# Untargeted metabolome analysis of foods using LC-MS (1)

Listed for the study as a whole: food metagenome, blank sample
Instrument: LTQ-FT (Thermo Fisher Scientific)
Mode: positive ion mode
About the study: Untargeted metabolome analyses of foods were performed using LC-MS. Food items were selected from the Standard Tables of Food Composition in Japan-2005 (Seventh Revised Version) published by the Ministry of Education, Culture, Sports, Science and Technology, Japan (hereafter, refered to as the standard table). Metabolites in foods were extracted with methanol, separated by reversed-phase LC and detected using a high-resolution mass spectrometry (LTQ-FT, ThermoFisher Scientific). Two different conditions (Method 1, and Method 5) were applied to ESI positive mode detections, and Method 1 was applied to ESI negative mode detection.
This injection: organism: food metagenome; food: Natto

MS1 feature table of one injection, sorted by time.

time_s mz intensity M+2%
2533 809.407 8.6e5 -
2533 336.191 7.2e5 -
2533 629.328 5.7e5 -
2533 461.280 4.8e5 -
2533 620.814 4.4e5 -
2533 686.387 3.8e5 -
2533 651.294 3.2e5 -
2533 839.164 2.3e5 -
2533 518.835 1.8e5 -
2533 841.756 1.6e5 -
2537 560.326 9.1e5 -
2537 804.432 8.8e5 -
2537 969.541 7.2e5 -
2537 575.320 5.7e5 -
2537 622.354 5.5e5 -
2537 674.703 4.0e5 -
2537 1127.630 3.3e5 -
2537 677.018 3.1e5 -
2537 814.072 3.1e5 -
2537 562.070 2.9e5 -
2537 516.970 2.8e5 -
2537 959.671 2.8e5 -
2537 646.354 2.8e5 -
2537 748.639 2.5e5 -
2541 350.207 1.1e6 -
2541 801.435 1.1e6 -
2541 479.286 1.0e6 -
2541 732.394 8.5e5 -
2541 416.275 6.8e5 -
2541 1011.544 4.2e5 -
2541 553.286 3.4e5 -
2541 952.432 2.8e5 -
2541 1122.362 2.1e5 -
2541 516.276 1.6e5 -
2541 876.435 1.4e5 -
2545 727.898 1.2e6 -
2545 702.423 9.2e5 -
2545 958.428 5.5e5 -
2545 582.256 4.4e5 -
2545 441.306 4.1e5 -
2545 517.716 2.9e5 -
2545 493.267 2.5e5 -
2545 920.755 2.3e5 -
2545 617.805 2.0e5 -
2545 563.831 2.0e5 -
2549 505.925 1.1e6 -
2549 639.273 7.0e5 -
2549 376.223 6.1e5 -
2549 519.210 2.6e5 -
2549 923.430 2.6e5 -
2549 1049.501 2.0e5 -
2549 688.393 1.9e5 -
2553 548.309 1.0e6 -
2553 516.339 5.5e5 -
2553 380.217 4.9e5 -
2553 758.536 4.0e5 -
2553 908.479 3.7e5 -
2553 1000.558 2.5e5 -
2553 1040.440 1.8e5 -
2557 415.292 1.3e6 -
2557 667.031 7.2e5 -
2557 757.222 6.3e5 -
2557 603.342 5.1e5 -
2557 587.338 2.6e5 -
2557 846.062 2.1e5 -
2561 524.345 7.8e5 -
2561 658.476 7.2e5 -
2561 692.459 6.8e5 -
2561 524.274 6.7e5 -
2561 820.449 6.5e5 -
2561 592.801 5.7e5 -
2561 1013.531 5.7e5 -
2561 887.376 4.8e5 -
2561 930.527 3.3e5 -
2561 463.255 3.1e5 -
2561 536.306 3.1e5 -
2561 860.477 1.7e5 -
2564 846.367 2.5e5 -
2564 608.288 2.5e5 -
2564 560.320 2.4e5 -
2568 533.830 8.9e5 -
2568 502.266 8.7e5 -
2568 884.476 8.4e5 -
2568 505.267 6.8e5 -
2568 523.260 4.1e5 -
2568 622.346 4.1e5 -
2568 445.301 3.8e5 -
2568 461.277 2.7e5 -
2568 459.281 2.7e5 -
2568 537.122 2.4e5 -
2568 1381.064 1.8e5 -
2568 386.265 1.6e5 -
2572 973.539 1.1e6 -
2572 350.208 1.1e6 -
2572 714.405 7.8e5 -
2572 661.319 6.9e5 -
2572 683.819 5.3e5 -
2572 487.272 3.4e5 -
2572 389.218 2.9e5 -
2572 351.027 2.8e5 -
2572 691.362 2.5e5 -
2572 696.329 2.0e5 -
2572 971.539 1.9e5 -
2577 672.288 9.7e5 -
2577 473.297 5.8e5 -
2577 578.263 5.3e5 -
2577 442.234 5.1e5 -
2577 724.392 3.2e5 -
2577 490.267 2.8e5 -
2577 871.382 2.6e5 -
2577 615.793 1.7e5 -
2581 888.963 1.3e6 -
2581 720.311 1.0e6 -
2581 408.213 1.0e6 -
2581 602.341 7.8e5 -
2581 942.535 7.8e5 -
2581 750.369 7.7e5 -
2581 749.375 5.7e5 -
2581 823.425 5.4e5 -
2581 1439.624 5.0e5 -
2581 479.286 4.7e5 -
2581 677.816 3.9e5 -
2581 445.245 3.9e5 -
2581 571.387 3.4e5 -
2581 873.467 2.8e5 -
2581 456.764 2.7e5 -
2581 491.250 2.0e5 -
2581 628.297 2.0e5 -
2581 1172.597 1.8e5 -
2581 613.684 1.4e5 -
2585 823.420 7.7e5 -
2585 544.334 7.6e5 -
2585 928.523 6.5e5 -
2585 870.393 5.3e5 -
2585 449.277 5.0e5 -
2585 710.386 4.2e5 -
2585 721.305 3.9e5 -
2585 711.382 3.2e5 -
2585 1441.601 2.7e5 -
2585 675.030 2.2e5 -
2585 833.439 2.1e5 -
2585 946.504 1.9e5 -
2589 486.328 9.3e5 -
2589 562.325 5.6e5 -
2589 803.434 4.7e5 -
2589 870.885 4.1e5 -
2589 686.387 3.9e5 -
2589 401.276 3.6e5 -
2589 915.555 3.0e5 -
2589 909.472 1.8e5 -
2593 592.335 1.2e6 -
2593 912.525 8.5e5 -
2593 613.819 3.9e5 -
2593 400.281 3.2e5 -
2593 751.372 3.0e5 -
2593 1109.519 2.6e5 -
2593 1127.634 2.0e5 -
2597 732.893 8.8e5 -
2597 991.513 3.2e5 -
2597 858.465 3.2e5 -
2597 800.588 2.8e5 -
2597 1120.591 2.8e5 -
2597 693.340 2.7e5 -
2597 641.428 2.5e5 -
2597 1151.549 2.1e5 -
2597 946.015 1.4e5 -
2601 735.502 1.2e6 -
2601 715.535 9.5e5 -
2601 863.415 9.2e5 -
2601 443.323 9.1e5 -
2601 838.374 5.0e5 -
2601 635.355 3.1e5 -
2601 700.426 2.6e5 -
2601 1007.958 2.2e5 -
2601 512.240 2.0e5 -
2601 839.169 1.7e5 -
2605 410.208 8.8e5 -
2605 570.350 7.2e5 -
2605 929.623 6.9e5 -
2605 498.260 6.2e5 -
2605 530.777 4.8e5 -
2605 959.678 2.5e5 -
2605 525.276 2.3e5 -
2605 610.565 1.8e5 -
2605 469.302 1.7e5 -
2605 846.072 1.7e5 -
2608 778.403 5.7e5 -
2608 475.296 5.0e5 -
2608 546.328 4.2e5 -
2608 1117.550 3.9e5 -
2608 896.964 3.6e5 -
2608 626.325 3.3e5 -
2608 870.386 2.8e5 -
2608 898.492 1.8e5 -
2608 690.388 1.5e5 -
2608 412.280 1.4e5 -
2612 544.278 1.2e6 -
2612 666.424 5.5e5 -
2612 445.303 4.6e5 -
2612 786.318 3.5e5 -
